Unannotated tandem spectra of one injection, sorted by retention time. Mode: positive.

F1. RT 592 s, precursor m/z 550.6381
mz = np.array([80.944, 216.921, 251.124, 298.348, 338.088, 352.391, 378.926, 381.071, 482.946, 534.411])
intensity = np.array([17, 18, 19, 100, 15, 16, 14, 15, 13, 14])

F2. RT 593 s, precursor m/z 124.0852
mz = np.array([83.060, 84.044, 124.087])
intensity = np.array([3, 1, 100])

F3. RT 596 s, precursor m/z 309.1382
mz = np.array([166.074, 172.985, 176.045, 237.079, 269.143, 276.981, 279.082, 307.145, 307.184, 309.135])
intensity = np.array([7, 7, 10, 8, 7, 6, 7, 7, 10, 100])

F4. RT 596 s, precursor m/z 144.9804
mz = np.array([121.966, 122.966, 123.963, 131.961, 144.982])
intensity = np.array([100, 2, 5, 10, 29])

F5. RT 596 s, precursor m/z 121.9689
mz = np.array([120.982, 121.104, 121.966, 122.074, 122.097])
intensity = np.array([3, 6, 100, 8, 8])

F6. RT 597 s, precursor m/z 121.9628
mz = np.array([81.032, 82.067, 88.034, 121.966])
intensity = np.array([4, 4, 5, 100])

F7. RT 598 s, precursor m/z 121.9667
mz = np.array([83.055, 98.951, 116.973, 121.965])
intensity = np.array([10, 5, 5, 100])

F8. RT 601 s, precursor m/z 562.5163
mz = np.array([90.976, 158.965, 226.957, 362.916, 559.385, 559.518, 559.867, 560.384, 560.527, 562.524])
intensity = np.array([9, 11, 28, 9, 16, 44, 8, 13, 17, 100])

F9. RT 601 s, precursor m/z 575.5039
mz = np.array([169.036, 200.953, 226.959, 297.128, 392.330, 439.171, 530.974, 573.284, 573.365, 575.498])
intensity = np.array([4, 5, 6, 4, 6, 5, 5, 5, 9, 100])

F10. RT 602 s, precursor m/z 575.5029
mz = np.array([117.090, 173.016, 336.922, 383.355, 393.127, 506.103, 573.316, 573.351, 573.495, 575.504])
intensity = np.array([5, 5, 7, 6, 7, 5, 8, 6, 12, 100])

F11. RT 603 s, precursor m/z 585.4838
mz = np.array([128.947, 175.946, 216.919, 306.032, 352.900, 378.872, 519.842, 582.361, 582.869, 585.477])
intensity = np.array([22, 22, 21, 22, 22, 29, 22, 25, 93, 100])

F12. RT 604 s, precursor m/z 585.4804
mz = np.array([161.060, 226.950, 315.979, 352.898, 447.907, 582.362, 582.401, 582.870, 583.385, 585.477])
intensity = np.array([19, 41, 19, 40, 19, 54, 47, 100, 33, 27])

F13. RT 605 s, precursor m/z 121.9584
mz = np.array([80.938, 98.937])
intensity = np.array([95, 100])

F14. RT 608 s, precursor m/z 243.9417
mz = np.array([87.974, 107.967, 128.008, 175.951, 229.125, 238.219, 242.059, 242.282])
intensity = np.array([5, 18, 6, 6, 5, 6, 5, 100])

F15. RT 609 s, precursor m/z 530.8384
mz = np.array([90.976, 91.979, 140.065, 158.963, 191.009, 226.952, 256.961, 258.907, 280.085, 362.937])
intensity = np.array([13, 7, 5, 30, 5, 100, 5, 5, 4, 5])

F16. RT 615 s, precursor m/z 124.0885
mz = np.array([83.059, 84.053, 107.062, 124.087])
intensity = np.array([3, 2, 2, 100])

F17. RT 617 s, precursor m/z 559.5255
mz = np.array([158.964, 216.924, 226.951, 286.278, 294.928, 323.054, 352.893, 358.968, 462.938, 501.141])
intensity = np.array([35, 80, 100, 23, 29, 25, 27, 19, 19, 24])

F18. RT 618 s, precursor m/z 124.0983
mz = np.array([83.061, 84.060, 107.063])
intensity = np.array([100, 58, 72])

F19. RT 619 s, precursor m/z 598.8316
mz = np.array([90.972, 158.966, 226.951, 294.938, 362.928, 391.970, 430.920, 460.966, 461.953, 596.514])
intensity = np.array([6, 28, 100, 9, 32, 5, 12, 6, 6, 7])

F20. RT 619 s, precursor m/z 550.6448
mz = np.array([140.973, 158.961, 177.127, 203.167, 214.009, 216.931, 226.951, 298.349, 366.014, 472.371])
intensity = np.array([40, 29, 32, 31, 27, 25, 53, 100, 32, 28])

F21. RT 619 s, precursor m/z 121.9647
mz = np.array([121.120, 121.965, 122.052, 122.075, 122.099])
intensity = np.array([8, 100, 7, 7, 6])

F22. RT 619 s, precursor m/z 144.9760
mz = np.array([103.953, 121.930, 121.966, 122.968, 123.965, 131.932, 131.962])
intensity = np.array([2, 3, 100, 7, 6, 1, 10])

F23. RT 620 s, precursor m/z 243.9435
mz = np.array([85.100, 104.006, 106.948, 107.966, 130.973, 151.983, 161.088, 174.939, 242.237, 242.286])
intensity = np.array([6, 6, 10, 8, 8, 6, 6, 5, 7, 100])

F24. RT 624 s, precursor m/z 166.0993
mz = np.array([107.049, 108.049, 121.886, 124.086, 125.069, 126.093, 138.089, 166.103])
intensity = np.array([6, 7, 8, 100, 17, 5, 9, 73])

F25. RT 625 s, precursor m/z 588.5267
mz = np.array([165.091, 174.929, 184.890, 216.921, 226.948, 352.898, 386.000, 403.264, 418.986, 588.526])
intensity = np.array([5, 4, 4, 8, 4, 4, 5, 6, 4, 100])

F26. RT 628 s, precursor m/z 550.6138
mz = np.array([174.037, 176.066, 226.957, 269.131, 273.108, 278.896, 298.349, 299.351, 384.915, 417.225])
intensity = np.array([26, 25, 30, 26, 32, 27, 100, 52, 26, 24])

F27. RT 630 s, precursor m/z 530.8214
mz = np.array([90.976, 120.986, 158.965, 195.972, 226.953, 227.955, 328.985, 362.912, 465.223, 484.955])
intensity = np.array([27, 8, 22, 5, 100, 5, 5, 9, 6, 5])

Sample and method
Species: Homo sapiens
Acquired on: impact
Time: day 12
Extract: ethanol-water (9:1)
Clinical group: healthy
Material: feces
Method: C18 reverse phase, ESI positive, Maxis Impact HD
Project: Malawi Legume Study
